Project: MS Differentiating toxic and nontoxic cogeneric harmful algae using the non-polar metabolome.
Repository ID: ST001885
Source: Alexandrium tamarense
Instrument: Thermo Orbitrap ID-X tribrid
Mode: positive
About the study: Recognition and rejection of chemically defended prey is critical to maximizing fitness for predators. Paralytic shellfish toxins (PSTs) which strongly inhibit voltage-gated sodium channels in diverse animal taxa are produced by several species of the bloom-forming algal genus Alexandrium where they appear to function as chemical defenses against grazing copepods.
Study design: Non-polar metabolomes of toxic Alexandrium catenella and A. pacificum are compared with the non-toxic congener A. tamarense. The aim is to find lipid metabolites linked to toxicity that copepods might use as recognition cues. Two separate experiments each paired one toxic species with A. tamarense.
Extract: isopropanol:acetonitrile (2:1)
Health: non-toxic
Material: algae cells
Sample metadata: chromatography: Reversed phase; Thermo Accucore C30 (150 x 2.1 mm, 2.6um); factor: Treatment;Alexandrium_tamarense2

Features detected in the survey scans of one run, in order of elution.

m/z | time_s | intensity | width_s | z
544.312 | 55 | 7.2e5 | 12 | -
355.212 | 55 | 7.1e5 | 8 | -
530.296 | 55 | 6.7e5 | 12 | -
440.264 | 55 | 6.2e5 | 10 | -
548.343 | 55 | 6.1e5 | 14 | -
447.278 | 55 | 6.1e5 | 8 | -
265.180 | 55 | 6.0e5 | 9 | -
474.306 | 55 | 1.6e6 | 14 | -
285.170 | 55 | 1.4e6 | 4 | -
356.243 | 55 | 1.3e6 | 12 | 1
209.154 | 55 | 8.6e5 | 6 | -
288.217 | 55 | 5.8e5 | 9 | -
402.285 | 56 | 1.6e6 | 19 | -
398.254 | 56 | 8.9e5 | 10 | -
227.164 | 56 | 8.0e5 | 4 | -
369.227 | 56 | 6.8e5 | 6 | -
476.322 | 56 | 6.1e5 | 21 | -
272.222 | 56 | 6.1e5 | 4 | -
450.306 | 56 | 5.8e5 | 9 | -
404.264 | 56 | 3.6e6 | 10 | 1
432.296 | 56 | 3.6e6 | 6 | 1
460.290 | 56 | 3.6e6 | 8 | 1
316.248 | 56 | 2.7e6 | 4 | 1
432.259 | 56 | 2.7e6 | 9 | 1
372.274 | 56 | 2.5e6 | 12 | 1
518.332 | 56 | 1.4e6 | 15 | -
532.312 | 56 | 1.1e6 | 10 | -
271.190 | 56 | 1.0e6 | 4 | -
380.228 | 56 | 9.6e5 | 3 | 1
546.327 | 56 | 9.5e5 | 16 | 1
514.337 | 56 | 8.5e5 | 18 | -
514.301 | 56 | 8.1e5 | 10 | 1
478.301 | 56 | 7.7e5 | 13 | -
445.299 | 56 | 7.2e5 | 12 | -
470.275 | 56 | 7.1e5 | 12 | -
327.217 | 56 | 7.0e5 | 12 | -
506.296 | 56 | 6.4e5 | 16 | -
590.354 | 56 | 5.8e5 | 16 | -
408.259 | 57 | 3.6e6 | 4 | 1
400.269 | 57 | 2.4e6 | 9 | 1
458.275 | 57 | 1.8e6 | 11 | 1
414.285 | 57 | 1.7e6 | 19 | -
458.311 | 57 | 1.7e6 | 15 | -
428.301 | 57 | 1.6e6 | 18 | 1
283.190 | 57 | 1.6e6 | 6 | 1
476.285 | 57 | 1.4e6 | 12 | -
462.306 | 57 | 1.4e6 | 10 | 1
442.280 | 57 | 1.3e6 | 13 | -
500.322 | 57 | 1.2e6 | 18 | -
500.285 | 57 | 9.2e5 | 10 | 1
360.274 | 57 | 8.5e5 | 9 | -
544.348 | 57 | 8.1e5 | 20 | -
572.343 | 57 | 7.9e5 | 10 | -
558.327 | 57 | 7.1e5 | 14 | 1
302.233 | 57 | 6.5e5 | 6 | -
520.348 | 57 | 6.5e5 | 7 | -
600.411 | 57 | 5.9e5 | 6 | -
451.164 | 57 | 5.8e5 | 5 | -
548.307 | 57 | 2.8e6 | 4 | 1
442.316 | 57 | 1.0e6 | 21 | -
456.296 | 57 | 9.4e5 | 14 | 1
412.269 | 57 | 7.3e5 | 12 | -
440.301 | 57 | 6.8e5 | 13 | -
576.338 | 58 | 3.3e6 | 4 | 1
328.248 | 58 | 2.8e6 | 6 | 1
472.290 | 58 | 1.5e6 | 11 | -
504.317 | 58 | 1.4e6 | 12 | -
502.301 | 58 | 1.3e6 | 13 | -
553.262 | 58 | 9.2e5 | 3 | -
279.196 | 58 | 6.0e5 | 6 | -
430.280 | 58 | 2.8e6 | 12 | 1
358.259 | 58 | 2.0e6 | 14 | -
416.301 | 58 | 1.9e6 | 15 | 1
448.290 | 58 | 1.9e6 | 10 | 1
486.306 | 58 | 1.6e6 | 11 | -
516.317 | 58 | 1.4e6 | 11 | 1
502.337 | 58 | 1.3e6 | 20 | 1
390.285 | 58 | 1.3e6 | 8 | 1
530.332 | 58 | 1.0e6 | 17 | 1
510.342 | 58 | 8.6e5 | 3 | -
295.190 | 58 | 8.6e5 | 10 | -
490.337 | 58 | 8.4e5 | 18 | 1
614.390 | 58 | 8.4e5 | 4 | 1
376.269 | 58 | 8.3e5 | 12 | 1
329.196 | 58 | 8.3e5 | 4 | -
339.217 | 58 | 7.6e5 | 10 | -
484.290 | 58 | 7.6e5 | 10 | -
542.332 | 58 | 6.8e5 | 14 | -
426.285 | 58 | 6.6e5 | 15 | -
618.385 | 58 | 5.8e5 | 19 | -
588.374 | 59 | 3.2e6 | 4 | 1
573.411 | 59 | 2.9e6 | 3 | 1
649.467 | 59 | 2.9e6 | 3 | 1
550.335 | 59 | 2.2e6 | 3 | 1
228.196 | 59 | 2.2e6 | 4 | -
685.444 | 59 | 2.0e6 | 3 | 1
631.457 | 59 | 1.8e6 | 3 | 1
286.238 | 59 | 1.7e6 | 4 | 1
223.169 | 59 | 1.5e6 | 4 | -
666.494 | 59 | 1.5e6 | 3 | 1
